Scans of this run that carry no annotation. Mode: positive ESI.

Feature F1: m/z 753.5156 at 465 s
#Peak m/z	Abund
195.102	12.4
228.189	10.1
257.086	10.4
261.142	8.8
275.175	11.1
321.169	8.5
341.189	10.1
343.203	8.5
350.211	11.5
355.279	9.0
359.247	8.3
372.262	9.9
374.292	11.3
375.302	9.2
385.177	8.3
388.245	100.0
388.306	11.3
389.249	25.6
390.244	9.4
392.313	16.8
393.314	8.5
403.244	9.7
405.218	8.3
412.930	9.4
439.182	9.2
439.249	9.4
440.204	9.4
441.274	8.8
465.242	9.4
475.329	9.0
524.942	9.0
539.331	8.5
566.311	11.1
617.239	9.2
714.210	9.9
735.283	8.8

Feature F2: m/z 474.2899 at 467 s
#Peak m/z	Abund
104.961	9.0
109.110	9.4
149.093	9.4
157.121	9.4
174.128	9.4
177.169	9.2
185.078	14.9
185.173	9.2
202.124	9.2
203.128	9.2
225.085	8.1
235.050	10.2
238.144	23.4
241.142	17.3
263.240	10.2
267.087	8.3
277.173	9.2
280.116	9.8
280.158	9.8
302.148	10.4
313.218	9.2
341.719	9.4
347.256	9.0
349.262	9.2
351.075	8.6
360.169	9.0
362.172	15.9
389.295	9.0
391.239	9.4
408.284	9.2
411.289	8.6
415.278	8.6
416.293	9.2
418.302	9.0
471.325	14.1
474.285	100.0

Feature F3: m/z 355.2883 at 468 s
#Peak m/z	Abund
98.976	77.7
111.084	49.4
113.081	62.4
123.011	51.8
124.126	55.3
126.103	48.2
130.083	48.2
131.086	70.6
133.067	48.2
133.097	51.8
139.000	50.6
139.112	48.2
141.018	57.7
143.084	57.7
145.108	55.3
147.121	57.7
155.086	71.8
193.105	58.8
199.114	57.7
201.026	61.2
209.045	58.8
219.086	63.5
221.101	50.6
221.131	48.2
235.893	49.4
237.163	61.2
243.137	48.2
262.127	55.3
267.157	57.7
285.171	100.0
286.043	62.4
301.160	49.4
303.185	73.0
321.201	54.1
351.049	56.5
352.404	49.4

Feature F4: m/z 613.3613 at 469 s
#Peak m/z	Abund
67.094	43.3
96.056	46.2
98.078	47.1
121.100	51.0
133.106	43.3
149.058	48.1
149.095	100.0
155.104	43.3
159.116	51.9
167.109	48.1
171.077	75.0
171.115	77.9
195.141	48.1
199.118	50.0
200.143	59.6
205.113	51.9
207.113	44.2
208.128	91.3
214.140	54.8
215.141	85.6
225.165	49.0
233.121	51.9
235.148	51.0
250.154	58.6
251.128	45.2
280.143	54.8
285.152	45.2
289.202	48.1
313.197	47.1
333.280	74.0
395.199	45.2
398.214	45.2
411.241	49.0
462.250	49.0
553.328	57.7
554.326	49.0

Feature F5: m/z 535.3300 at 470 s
#Peak m/z	Abund
112.973	24.7
120.099	21.2
123.117	43.9
131.086	22.7
157.083	21.2
176.061	28.8
190.123	24.7
220.992	26.3
223.136	21.2
237.086	21.7
246.166	25.8
249.138	21.7
249.185	20.7
253.103	21.2
253.134	22.2
263.130	25.8
267.158	65.1
268.171	20.7
285.174	65.1
286.299	22.7
299.098	26.3
300.190	24.7
303.185	36.9
305.141	24.2
311.273	25.2
318.180	21.2
374.302	20.7
378.235	23.2
381.197	21.7
399.186	22.7
429.360	30.8
472.391	27.8
476.128	22.7
493.242	25.2
533.454	22.2
535.324	100.0

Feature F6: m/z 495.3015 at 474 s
#Peak m/z	Abund
113.092	22.6
121.102	27.9
135.086	35.3
161.042	23.7
163.071	27.4
164.077	23.7
165.059	44.2
177.090	23.7
184.070	27.4
185.081	81.0
218.170	22.6
224.098	24.2
225.082	25.8
225.121	22.6
226.958	24.2
256.142	22.1
263.120	23.2
267.093	26.3
283.162	33.2
284.329	22.1
301.139	24.2
320.135	23.2
322.345	79.5
323.350	25.8
327.107	22.6
365.172	23.7
365.252	24.2
376.189	23.2
377.193	23.2
381.201	23.2
382.146	25.8
383.170	42.1
384.202	28.9
433.250	81.6
457.343	27.9
493.281	100.0

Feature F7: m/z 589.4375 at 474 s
#Peak m/z	Abund
108.084	12.8
123.039	13.4
145.129	14.3
185.049	11.7
249.192	11.7
274.123	17.5
291.135	13.4
291.227	13.1
293.178	20.7
294.182	12.8
320.898	12.5
331.230	12.2
331.697	11.7
333.275	25.1
340.175	15.7
348.247	12.2
351.221	11.7
354.279	12.5
360.222	14.6
361.178	12.8
363.213	11.7
369.154	14.9
398.125	14.3
403.208	13.1
415.214	12.0
417.273	12.5
422.207	13.7
429.992	14.3
431.235	11.7
487.310	13.7
528.332	21.3
528.364	12.8
587.235	17.8
587.328	15.5
587.394	12.8
589.429	100.0

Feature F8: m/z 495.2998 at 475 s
#Peak m/z	Abund
104.105	19.7
111.008	18.9
137.059	28.3
139.110	20.5
146.885	22.0
155.012	46.5
161.056	26.8
167.069	46.1
173.095	25.2
181.053	19.3
183.063	33.5
185.082	87.8
186.081	32.7
195.074	20.1
197.044	19.3
205.085	20.5
225.079	65.3
229.080	22.0
238.117	31.9
241.138	22.4
245.143	22.8
253.201	18.9
267.119	20.5
295.200	19.7
322.346	67.7
325.262	22.0
341.362	31.1
367.183	29.9
377.197	21.7
433.258	31.1
433.268	31.1
434.270	31.9
435.273	30.3
437.217	20.1
493.279	42.1
495.294	100.0

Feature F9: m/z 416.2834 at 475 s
#Peak m/z	Abund
107.968	12.3
117.069	11.7
131.084	14.1
134.912	13.5
141.084	10.8
147.121	15.9
152.159	13.2
153.057	26.3
169.024	13.8
169.104	17.7
171.069	10.8
190.160	13.5
208.168	11.7
212.101	12.0
215.050	14.4
233.152	46.7
233.190	15.0
234.144	11.7
237.108	12.3
240.167	12.0
240.196	100.0
241.200	34.4
242.092	12.9
278.104	12.0
292.897	13.5
299.177	10.8
311.189	10.8
313.204	18.0
325.162	11.1
331.221	12.6
332.198	10.8
341.182	11.1
346.326	11.1
361.244	11.7
368.214	12.6
414.415	10.8

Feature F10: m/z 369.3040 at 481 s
#Peak m/z	Abund
65.075	12.8
95.037	15.9
109.104	12.2
121.102	14.0
123.011	13.1
126.981	17.8
131.084	13.7
139.077	13.4
141.054	13.4
142.086	11.8
152.019	11.8
155.057	13.1
175.020	12.8
189.009	12.5
191.070	15.9
202.035	14.0
213.009	14.6
213.050	15.3
217.104	14.0
223.035	12.2
229.074	12.2
231.094	12.2
253.119	14.3
253.157	14.0
259.120	15.3
269.147	14.0
269.218	12.2
277.103	14.3
293.183	13.4
309.009	12.5
327.221	23.7
342.057	12.8
343.192	14.0
351.150	15.0
353.231	14.0
369.299	100.0

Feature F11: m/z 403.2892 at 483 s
#Peak m/z	Abund
97.063	20.7
109.101	20.1
119.087	25.5
121.105	20.7
122.101	21.2
123.119	23.9
131.084	26.1
135.042	23.4
145.077	26.1
152.087	21.2
153.049	25.5
154.059	43.5
155.070	27.2
167.040	22.8
171.030	20.7
171.139	21.7
172.959	24.5
177.087	20.7
190.122	21.7
205.124	27.2
211.001	22.3
223.065	22.3
227.102	21.7
249.091	27.2
278.202	21.7
283.206	21.7
287.202	20.7
291.084	20.7
311.312	24.5
313.236	22.3
333.164	26.1
337.210	29.9
353.171	21.7
387.255	23.4
401.251	44.6
401.305	100.0

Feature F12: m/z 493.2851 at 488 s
#Peak m/z	Abund
95.072	29.3
115.069	20.9
137.057	21.4
149.134	31.6
155.106	20.5
162.142	21.4
165.057	51.6
183.065	100.0
184.070	20.9
185.079	27.4
191.144	20.9
203.094	30.2
221.161	24.2
222.881	21.9
223.122	20.5
239.061	20.5
249.138	25.1
252.106	22.8
266.209	20.5
281.103	26.5
293.210	23.3
302.135	21.4
321.131	46.5
345.138	29.3
371.225	25.1
376.183	23.7
377.185	23.3
382.254	23.3
391.269	20.5
421.230	22.3
433.253	46.5
441.219	20.9
449.237	22.3
465.165	23.3
490.393	27.9
491.327	43.7

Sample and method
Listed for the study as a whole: Acropora, Porites
MS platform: maXis
Run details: extract: 70% methanol; setting: Vostok island; material: coral or algae tissue disc; transect sample: A; method: maXis qTOF positive mode
Project: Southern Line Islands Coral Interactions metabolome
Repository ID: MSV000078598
